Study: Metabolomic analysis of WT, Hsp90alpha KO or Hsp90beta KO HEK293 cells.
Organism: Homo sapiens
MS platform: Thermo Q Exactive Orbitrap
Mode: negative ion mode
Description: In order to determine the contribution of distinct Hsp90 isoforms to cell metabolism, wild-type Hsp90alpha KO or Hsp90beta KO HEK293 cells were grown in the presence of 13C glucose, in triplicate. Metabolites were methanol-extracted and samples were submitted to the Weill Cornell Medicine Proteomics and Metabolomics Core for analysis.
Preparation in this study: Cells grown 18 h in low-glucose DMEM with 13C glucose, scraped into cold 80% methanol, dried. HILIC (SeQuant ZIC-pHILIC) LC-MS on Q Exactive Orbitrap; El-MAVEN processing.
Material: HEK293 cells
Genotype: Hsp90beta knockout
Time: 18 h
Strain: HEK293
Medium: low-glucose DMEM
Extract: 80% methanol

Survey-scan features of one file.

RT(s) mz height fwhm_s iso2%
631 312.120 7.5e4 11 -
631 350.115 7.5e4 18 -
631 296.091 7.4e4 8 -
631 167.947 7.0e4 8 -
631 135.895 6.9e4 29 -
631 77.566 6.4e4 14 -
631 166.009 6.1e4 17 -
631 272.089 6.0e4 13 -
631 95.994 5.6e4 17 -
631 290.775 5.5e4 14 -
631 316.115 5.1e4 7 -
631 260.979 4.9e4 7 -
631 325.063 4.5e4 5 -
631 328.115 4.4e4 8 -
632 225.099 5.6e5 13 -
632 792.147 9.8e4 11 -
632 256.050 9.4e4 20 -
632 169.020 9.4e4 11 -
632 357.142 8.0e4 25 -
632 127.003 7.9e4 27 -
632 157.025 5.4e4 13 -
634 259.005 2.2e5 14 -
634 213.017 1.7e5 14 -
634 237.124 1.5e5 32 -
634 809.112 1.4e5 14 -
634 132.954 1.3e5 18 -
634 261.066 9.4e4 22 -
634 327.069 7.4e4 10 -
634 314.112 5.8e4 8 -
635 322.134 2.3e5 19 -
635 95.976 2.2e5 25 -
635 339.063 1.7e5 13 -
635 216.018 1.4e5 13 -
635 210.932 1.4e5 22 -
635 665.118 1.0e5 13 -
635 213.008 8.3e4 8 -
635 405.109 7.0e4 13 -
635 723.073 6.4e4 11 -
635 147.049 6.4e4 19 -
635 222.066 6.3e4 14 -
